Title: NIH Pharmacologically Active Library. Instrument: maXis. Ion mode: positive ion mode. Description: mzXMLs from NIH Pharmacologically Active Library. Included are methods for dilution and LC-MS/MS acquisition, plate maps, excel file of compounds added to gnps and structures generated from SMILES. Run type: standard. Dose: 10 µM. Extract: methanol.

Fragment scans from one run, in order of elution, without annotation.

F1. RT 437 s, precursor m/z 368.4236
large (above 33% of base peak): 368.426 / 321.054 / 312.179 / 285.187 / 147.118
medium (8-33%): 366.322 / 337.120 / 299.069 / 288.156 / 286.217 / 270.809 / 249.140 / 220.082 / 211.111 / 204.179 / 177.848 / 131.092 / 121.059 / 114.127 / 109.106 / 98.967

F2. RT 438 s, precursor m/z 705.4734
large (above 33% of base peak): 705.469
medium (8-33%): 703.461 / 702.428 / 686.805 / 665.473 / 606.903 / 589.279 / 585.468 / 552.312 / 551.319 / 539.408 / 538.396 / 537.376 / 513.368 / 463.250 / 459.744 / 451.270 / 439.413 / 408.276 / 377.305 / 371.786 / 348.841 / 327.084 / 319.223 / 303.124 / 290.244 / 277.134 / 230.967 / 220.981 / 212.879 / 211.125 / 194.122 / 189.124 / 180.969 / 164.104 / 149.092

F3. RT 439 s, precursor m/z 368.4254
large (above 33% of base peak): 368.424 / 247.124 / 210.132 / 201.229 / 187.142 / 162.124 / 161.135 / 107.080
medium (8-33%): 351.336 / 326.203 / 288.217 / 272.170 / 227.061 / 214.117 / 212.145 / 209.114 / 171.105 / 139.986 / 126.894
small (below 8%): 242.199

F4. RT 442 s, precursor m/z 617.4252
large (above 33% of base peak): 617.427 / 577.339 / 240.957 / 168.939
medium (8-33%): 614.399 / 613.871 / 592.186 / 579.345 / 577.456 / 519.488 / 497.360 / 458.179 / 441.225 / 411.140 / 409.150 / 376.324 / 332.139 / 308.197 / 281.214 / 281.081 / 255.227 / 242.956 / 241.956 / 234.154 / 224.945 / 219.178 / 209.186 / 203.091 / 203.060 / 200.152 / 196.944 / 192.194 / 172.195 / 170.935 / 163.974 / 163.116

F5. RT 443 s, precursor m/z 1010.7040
large (above 33% of base peak): 538.395 / 537.394 / 496.294
medium (8-33%): 539.393 / 497.296
small (below 8%): 540.391 / 537.824 / 498.294

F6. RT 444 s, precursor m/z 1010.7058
large (above 33% of base peak): 538.397 / 537.392 / 496.291
medium (8-33%): 497.294
small (below 8%): 563.227 / 539.397 / 498.296 / 315.716

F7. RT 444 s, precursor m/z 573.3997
large (above 33% of base peak): 573.395
medium (8-33%): 571.371 / 570.886 / 570.476 / 568.705 / 563.057 / 553.033 / 552.514 / 545.407 / 535.427 / 531.361 / 527.256 / 487.449 / 475.284 / 471.568 / 466.116 / 431.327 / 409.146 / 391.785 / 389.244 / 362.178 / 356.199 / 335.160 / 306.125 / 300.148 / 270.246 / 250.171 / 241.116 / 240.964 / 231.973 / 230.925 / 215.115 / 205.136 / 196.949 / 186.950 / 97.069

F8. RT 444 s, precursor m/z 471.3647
large (above 33% of base peak): 362.192 / 306.124 / 250.060 / 189.952 / 174.030 / 151.148
medium (8-33%): 469.444 / 469.414 / 469.341 / 468.349 / 468.276 / 459.463 / 435.330 / 433.280 / 431.290 / 418.246 / 415.162 / 363.201 / 349.250 / 311.301 / 306.087 / 301.176 / 296.103 / 261.105 / 251.072 / 233.035 / 220.989 / 219.127 / 203.176 / 196.018 / 194.161 / 177.164 / 165.156 / 123.113 / 109.101 / 107.087

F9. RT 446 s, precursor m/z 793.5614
large (above 33% of base peak): 793.562
medium (8-33%): 787.904 / 749.489 / 748.367 / 717.466 / 710.855 / 709.407 / 683.414 / 676.895 / 668.449 / 665.401 / 608.945 / 577.343 / 569.449 / 565.255 / 489.226 / 421.276 / 419.256 / 415.231 / 388.883 / 383.217 / 363.271 / 349.191 / 231.255 / 224.978 / 224.075 / 220.168 / 184.889 / 178.087 / 143.014 / 129.986
small (below 8%): 538.386 / 537.407 / 518.450 / 412.927 / 346.236

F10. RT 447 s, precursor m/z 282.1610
large (above 33% of base peak): 282.158 / 226.094 / 197.082 / 183.066 / 182.090 / 180.083 / 123.080 / 120.059
medium (8-33%): 252.106 / 251.129 / 222.133 / 210.883 / 205.236 / 184.067 / 178.068 / 171.101 / 168.077 / 165.072 / 163.109 / 154.069 / 153.066 / 135.112 / 135.084 / 134.103 / 132.082 / 131.071 / 120.884 / 116.051 / 108.062 / 107.046 / 106.061 / 105.071 / 101.099 / 93.091 / 91.048 / 90.046

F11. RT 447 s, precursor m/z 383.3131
large (above 33% of base peak): 380.269 / 349.254 / 332.313 / 315.172 / 249.118 / 242.031 / 236.049 / 157.103 / 148.085 / 138.015 / 132.076
medium (8-33%): 381.683 / 371.299 / 370.302 / 366.299 / 353.211 / 346.051 / 341.189 / 329.031 / 328.186 / 328.032 / 312.095 / 259.207 / 246.170 / 241.107 / 230.175 / 211.771 / 209.800 / 199.095 / 194.963 / 187.990 / 187.011 / 170.101 / 149.133 / 77.913

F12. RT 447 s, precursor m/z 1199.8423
large (above 33% of base peak): 538.394 / 537.393
medium (8-33%): 685.434 / 539.391
small (below 8%): 1197.739 / 921.591 / 919.570 / 687.426 / 686.436 / 619.684 / 540.390 / 537.543 / 537.304 / 529.736 / 501.166 / 488.548 / 485.930 / 481.461 / 477.151 / 455.775 / 429.712 / 426.398 / 420.284 / 407.135 / 404.201 / 400.771 / 383.852 / 369.205 / 362.197 / 299.059 / 282.940 / 219.162 / 209.910 / 205.113 / 183.037 / 157.947

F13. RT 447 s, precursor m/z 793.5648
large (above 33% of base peak): 793.572
medium (8-33%): 791.561 / 791.496 / 791.433 / 778.573 / 764.999 / 720.882 / 702.854 / 698.407 / 608.415 / 570.411 / 561.665 / 539.432 / 538.392 / 537.382 / 526.310 / 491.310 / 481.247 / 467.966 / 447.153 / 399.429 / 395.695 / 385.335 / 365.279 / 350.896 / 349.250 / 339.287 / 329.240 / 327.167 / 295.271 / 287.150 / 277.131 / 224.158 / 190.896 / 175.791 / 163.121

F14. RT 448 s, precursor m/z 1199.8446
large (above 33% of base peak): 538.396 / 537.393
medium (8-33%): 685.439 / 539.398
small (below 8%): 1197.744 / 1197.517 / 732.401 / 731.421 / 727.615 / 691.293 / 686.439 / 664.452 / 658.601 / 609.407 / 541.514 / 540.402 / 537.003 / 535.440 / 513.846 / 502.540 / 499.048 / 480.845 / 474.277 / 428.908 / 423.452 / 373.215 / 372.204 / 370.214 / 337.113 / 331.900 / 261.050 / 259.172 / 227.211 / 219.181 / 205.122 / 184.892

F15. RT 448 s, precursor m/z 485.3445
large (above 33% of base peak): 485.344
medium (8-33%): 483.493 / 483.349 / 483.253 / 482.470 / 473.853 / 471.386 / 465.377 / 451.304 / 445.256 / 444.337 / 442.125 / 423.480 / 403.177 / 398.908 / 395.062 / 389.822 / 379.780 / 373.238 / 364.769 / 360.154 / 357.876 / 314.063 / 306.191 / 303.127 / 273.189 / 261.266 / 231.164 / 212.110 / 193.183 / 184.145 / 179.177 / 174.128 / 140.963 / 123.120 / 112.152

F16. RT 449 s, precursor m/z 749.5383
large (above 33% of base peak): 749.536 / 711.364 / 710.381 / 709.384
medium (8-33%): 712.399 / 711.285 / 710.802 / 709.306 / 707.410 / 693.374 / 679.450 / 638.635 / 604.401 / 584.337 / 530.455 / 525.311 / 495.289 / 480.553 / 469.263 / 467.288 / 447.300 / 365.298 / 318.825 / 317.125 / 317.030 / 282.184 / 280.865 / 277.214 / 277.154 / 267.105 / 251.129 / 236.986 / 174.130 / 151.154 / 112.849 / 99.076

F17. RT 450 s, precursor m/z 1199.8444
large (above 33% of base peak): 538.397 / 537.394
medium (8-33%): 686.441 / 685.437
small (below 8%): 1197.774 / 1197.720 / 1159.975 / 921.535 / 901.598 / 899.566 / 786.396 / 685.617 / 676.340 / 663.466 / 646.257 / 623.495 / 597.574 / 541.403 / 539.397 / 537.788 / 535.533 / 534.497 / 530.098 / 521.704 / 505.529 / 461.085 / 453.759 / 430.968 / 413.295 / 413.080 / 381.940 / 308.938 / 260.174 / 259.164 / 219.172 / 183.789

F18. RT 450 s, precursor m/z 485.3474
large (above 33% of base peak): 485.343 / 483.364
medium (8-33%): 483.809 / 483.416 / 482.431 / 482.369 / 470.255 / 465.401 / 455.414 / 449.226 / 426.180 / 379.726 / 365.321 / 356.120 / 345.134 / 335.128 / 318.172 / 305.286 / 290.136 / 286.247 / 277.161 / 271.239 / 255.211 / 250.108 / 246.220 / 237.096 / 236.156 / 235.893 / 233.226 / 191.133 / 187.142 / 177.161 / 153.822 / 124.940 / 123.111 / 120.091

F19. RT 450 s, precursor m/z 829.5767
large (above 33% of base peak): 829.570 / 774.517 / 757.501 / 756.498 / 755.489 / 716.444 / 715.452
medium (8-33%): 827.536 / 827.015 / 811.616 / 795.823 / 773.550 / 757.552 / 754.498 / 717.446 / 715.495 / 687.426 / 635.605 / 594.436 / 555.155 / 537.383 / 525.288 / 449.217 / 369.295 / 347.189 / 321.218 / 319.256 / 268.848 / 261.153 / 245.019 / 243.135 / 216.117 / 179.108 / 175.075 / 135.977 / 96.085

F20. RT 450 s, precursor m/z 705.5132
large (above 33% of base peak): 705.506 / 646.365
medium (8-33%): 702.965 / 702.685 / 669.628 / 647.371 / 641.429 / 622.904 / 603.339 / 591.286 / 590.312 / 589.302 / 561.311 / 552.326 / 542.195 / 537.393 / 521.363 / 494.775 / 481.295 / 405.206 / 399.155 / 387.303 / 363.175 / 355.073 / 332.150 / 326.278 / 315.925 / 314.713 / 301.162 / 281.058 / 274.883 / 187.073 / 183.865 / 177.132 / 162.918 / 140.104

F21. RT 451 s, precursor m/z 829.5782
large (above 33% of base peak): 756.517 / 755.497 / 754.484 / 726.505 / 339.282
medium (8-33%): 811.555 / 774.520 / 773.498 / 758.478 / 757.560 / 757.492 / 751.015 / 739.461 / 730.501 / 727.484 / 727.239 / 720.449 / 697.356 / 596.412 / 565.411 / 537.401 / 530.359 / 508.411 / 475.392 / 426.311 / 362.163 / 320.131 / 317.164 / 302.248 / 276.873 / 269.864 / 244.851 / 244.132 / 243.135 / 211.108 / 133.075

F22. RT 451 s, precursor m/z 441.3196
large (above 33% of base peak): 441.315 / 149.095
medium (8-33%): 438.410 / 428.121 / 424.439 / 423.202 / 401.337 / 401.297 / 399.253 / 392.392 / 385.198 / 361.894 / 339.144 / 326.231 / 324.229 / 316.155 / 314.134 / 313.764 / 273.258 / 266.094 / 261.230 / 258.861 / 257.215 / 233.196 / 232.061 / 218.200 / 203.077 / 197.047 / 186.087 / 184.892 / 175.074 / 150.054 / 140.148 / 129.069 / 113.094 / 109.099

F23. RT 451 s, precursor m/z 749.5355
large (above 33% of base peak): 749.540 / 709.373
medium (8-33%): 746.978 / 719.488 / 712.385 / 711.371 / 710.378 / 708.988 / 708.834 / 707.388 / 699.739 / 697.347 / 696.349 / 694.365 / 693.357 / 653.314 / 538.383 / 537.403 / 534.405 / 525.335 / 504.210 / 500.755 / 492.326 / 449.268 / 437.429 / 437.258 / 387.248 / 236.166 / 233.156 / 222.944 / 219.982 / 218.915 / 217.201 / 175.032 / 158.831 / 91.055

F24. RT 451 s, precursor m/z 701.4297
large (above 33% of base peak): 701.435 / 699.498 / 699.460 / 698.460 / 692.303 / 657.464 / 646.363 / 645.369 / 618.352 / 589.304 / 495.426 / 439.200 / 430.253 / 424.325 / 386.222 / 338.137 / 285.275 / 273.189 / 265.092 / 257.097 / 225.038 / 187.078 / 178.127 / 146.906 / 139.043
medium (8-33%): 681.604 / 647.578 / 647.371 / 629.335 / 591.274 / 537.395 / 524.827 / 339.279 / 337.098 / 272.841 / 211.988

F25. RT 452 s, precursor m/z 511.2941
large (above 33% of base peak): 511.295 / 293.117 / 275.115 / 229.157 / 147.024 / 121.110
medium (8-33%): 508.315 / 496.446 / 420.802 / 399.270 / 380.987 / 379.792 / 379.194 / 325.262 / 319.786 / 318.800 / 314.840 / 288.285 / 283.241 / 281.212 / 276.115 / 266.065 / 233.150 / 184.889 / 173.870 / 173.092 / 159.115 / 159.019 / 145.100 / 143.853 / 143.019 / 136.065 / 131.082 / 123.122 / 120.950 / 104.997

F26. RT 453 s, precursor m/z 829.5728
large (above 33% of base peak): 756.502 / 755.493
medium (8-33%): 827.072 / 811.590 / 811.559 / 799.521 / 786.596 / 758.478 / 757.531 / 757.485 / 757.163 / 755.313 / 754.476 / 728.539 / 727.481 / 718.451 / 717.451 / 688.426 / 687.453 / 687.446 / 687.425 / 677.448 / 594.246 / 593.431 / 537.397 / 499.061 / 469.366 / 456.302 / 433.363 / 414.416 / 401.257 / 255.157 / 243.142 / 175.074 / 171.063 / 164.147

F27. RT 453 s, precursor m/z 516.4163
large (above 33% of base peak): 514.492 / 514.404 / 513.430 / 503.218 / 500.351 / 497.280 / 488.385 / 479.279 / 477.312 / 472.329 / 420.279 / 403.433 / 398.241 / 383.076 / 376.204 / 373.226 / 368.783 / 368.210 / 337.233 / 309.113 / 307.116 / 307.093 / 287.683 / 251.050 / 211.962 / 187.145 / 162.028 / 161.032 / 158.962 / 144.018 / 137.125 / 123.118 / 109.102 / 103.886 / 94.027 / 58.032

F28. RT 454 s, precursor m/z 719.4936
large (above 33% of base peak): 719.488 / 519.271 / 497.277
medium (8-33%): 717.414 / 716.635 / 716.467 / 714.670 / 684.470 / 673.486 / 669.103 / 635.093 / 584.876 / 498.273 / 493.006 / 470.708 / 447.763 / 442.221 / 441.221 / 423.894 / 420.239 / 420.092 / 405.911 / 365.176 / 363.163 / 355.144 / 334.126 / 316.123 / 307.973 / 297.248 / 271.196 / 263.135 / 248.082 / 212.136 / 193.152 / 162.137 / 128.954

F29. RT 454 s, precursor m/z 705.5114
large (above 33% of base peak): 703.519 / 703.440 / 702.423 / 663.453 / 647.244 / 645.362 / 632.278 / 607.384 / 591.310 / 590.318 / 589.332 / 551.340 / 547.361 / 531.455 / 519.251 / 502.089 / 463.396 / 451.303 / 396.289 / 371.260 / 361.246 / 359.350 / 341.023 / 310.781 / 307.094 / 302.244 / 286.928 / 284.811 / 249.155 / 235.090 / 226.951 / 220.800 / 201.156 / 194.163 / 178.230 / 166.094

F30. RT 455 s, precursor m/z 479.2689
large (above 33% of base peak): 479.267
medium (8-33%): 252.049 / 251.047
small (below 8%): 476.790 / 434.328 / 428.299 / 424.681 / 395.263 / 366.173 / 364.170 / 347.144 / 339.093 / 308.108 / 307.113 / 305.728 / 290.102 / 278.027 / 253.054 / 250.171 / 247.246 / 244.848 / 204.250 / 203.006 / 180.138 / 175.143 / 163.149 / 160.146 / 154.994 / 154.935 / 154.890 / 152.064 / 148.124 / 140.078 / 123.014 / 121.088 / 81.068

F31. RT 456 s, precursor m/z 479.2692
large (above 33% of base peak): 479.266 / 252.049
medium (8-33%): 308.109 / 307.109 / 253.045 / 251.046
small (below 8%): 476.290 / 464.437 / 460.269 / 431.860 / 413.136 / 368.130 / 364.173 / 342.215 / 315.677 / 309.137 / 308.145 / 267.127 / 244.994 / 238.118 / 233.041 / 231.073 / 201.164 / 199.142 / 175.019 / 174.887 / 172.108 / 161.099 / 153.065 / 150.049 / 147.119 / 139.871 / 133.100 / 128.121 / 121.099 / 60.944

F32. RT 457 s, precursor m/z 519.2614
large (above 33% of base peak): 519.257
medium (8-33%): 517.362 / 479.269
small (below 8%): 517.443 / 516.706 / 504.241 / 503.237 / 481.967 / 481.350 / 480.276 / 473.224 / 433.164 / 429.947 / 409.911 / 400.922 / 393.796 / 392.447 / 363.187 / 346.299 / 307.118 / 305.878 / 297.079 / 290.207 / 275.107 / 268.045 / 261.185 / 252.041 / 251.128 / 251.044 / 237.185 / 226.018 / 189.132 / 172.161 / 158.961 / 107.050 / 58.943

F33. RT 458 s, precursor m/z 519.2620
large (above 33% of base peak): 519.257
medium (8-33%): 517.432 / 251.136
small (below 8%): 517.387 / 515.873 / 504.240 / 503.396 / 482.342 / 480.351 / 467.152 / 458.511 / 449.368 / 435.220 / 434.810 / 380.032 / 379.186 / 363.174 / 359.104 / 350.117 / 338.894 / 325.125 / 307.111 / 271.063 / 269.775 / 269.136 / 268.117 / 252.047 / 251.047 / 246.173 / 213.067 / 197.120 / 172.919 / 149.133 / 144.018 / 137.135 / 106.002

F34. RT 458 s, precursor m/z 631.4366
large (above 33% of base peak): 631.439
medium (8-33%): 629.389 / 628.406 / 563.392 / 550.989 / 533.071 / 529.309 / 527.209 / 520.244 / 519.259 / 510.396 / 503.124 / 498.287 / 437.370 / 435.279 / 403.232 / 403.173 / 359.059 / 357.052 / 336.145 / 315.225 / 313.157 / 309.382 / 303.023 / 282.056 / 273.258 / 265.198 / 242.229 / 231.215 / 225.014 / 220.168 / 195.132 / 184.889 / 158.104 / 156.111 / 117.088

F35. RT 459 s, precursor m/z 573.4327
large (above 33% of base peak): 571.478 / 570.452 / 565.543 / 545.011 / 544.305 / 536.392 / 535.394 / 533.379 / 532.781 / 531.351 / 529.355 / 526.341 / 519.250 / 491.888 / 479.370 / 470.133 / 460.064 / 445.264 / 409.137 / 391.229 / 367.221 / 364.279 / 363.155 / 300.975 / 271.078 / 265.957 / 242.849 / 240.964 / 222.947 / 215.091 / 204.976 / 175.158 / 167.034 / 147.079 / 135.119 / 122.105

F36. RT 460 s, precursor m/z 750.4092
large (above 33% of base peak): 711.372 / 710.376 / 709.376
medium (8-33%): 746.494 / 713.380 / 712.379 / 697.387 / 695.353 / 693.360 / 687.159 / 677.323 / 670.838 / 653.313 / 621.419 / 576.372 / 571.236 / 551.316 / 519.281 / 435.441 / 413.804 / 406.043 / 405.213 / 400.205 / 391.166 / 359.161 / 335.087 / 283.284 / 279.186 / 259.159 / 250.209 / 248.022 / 226.953 / 184.164 / 151.116 / 139.118 / 96.997

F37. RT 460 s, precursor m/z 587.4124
large (above 33% of base peak): 587.409
medium (8-33%): 585.366 / 584.485 / 584.009 / 572.275 / 550.475 / 544.259 / 534.151 / 520.250 / 519.255 / 513.377 / 511.736 / 503.771 / 424.168 / 422.174 / 408.863 / 325.139 / 324.999 / 301.123 / 297.199 / 278.068 / 266.100 / 231.221 / 148.022 / 145.051 / 122.093
small (below 8%): 549.431 / 545.862 / 525.315 / 501.384 / 499.381 / 422.277 / 411.399 / 345.980 / 260.240 / 184.897

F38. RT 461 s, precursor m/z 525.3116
large (above 33% of base peak): 275.118 / 229.160 / 184.886 / 173.136
medium (8-33%): 523.464 / 523.360 / 474.303 / 451.277 / 448.533 / 425.415 / 419.455 / 411.302 / 392.009 / 382.780 / 329.153 / 307.062 / 276.111 / 274.246 / 270.871 / 249.136 / 247.174 / 244.210 / 216.205 / 189.162 / 177.802 / 165.166 / 163.149 / 133.098 / 122.093 / 120.091 / 111.038 / 109.104 / 107.082 / 91.055

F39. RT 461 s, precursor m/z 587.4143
large (above 33% of base peak): 587.407
medium (8-33%): 585.848 / 584.562 / 584.390 / 570.400 / 549.406 / 547.403 / 546.276 / 536.527 / 520.255 / 519.256 / 474.311 / 461.918 / 432.948 / 385.174 / 379.911 / 345.377 / 335.160 / 334.184 / 307.135 / 305.199 / 291.840 / 278.076 / 241.097 / 234.120 / 231.778 / 226.959 / 220.165 / 219.209 / 210.100 / 201.167 / 174.129 / 173.862 / 160.113 / 157.097 / 123.991

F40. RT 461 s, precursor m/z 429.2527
large (above 33% of base peak): 293.129
medium (8-33%): 427.417 / 427.318 / 426.274 / 418.262 / 409.173 / 392.253 / 388.298 / 369.161 / 340.259 / 325.186 / 324.203 / 316.176 / 309.263 / 294.125 / 293.229 / 287.244 / 243.846 / 233.156 / 226.953 / 225.880 / 221.078 / 220.113 / 217.122 / 210.123 / 196.106 / 175.143 / 166.029 / 165.110 / 147.111 / 145.104 / 137.128 / 130.870 / 110.035 / 109.098 / 107.964
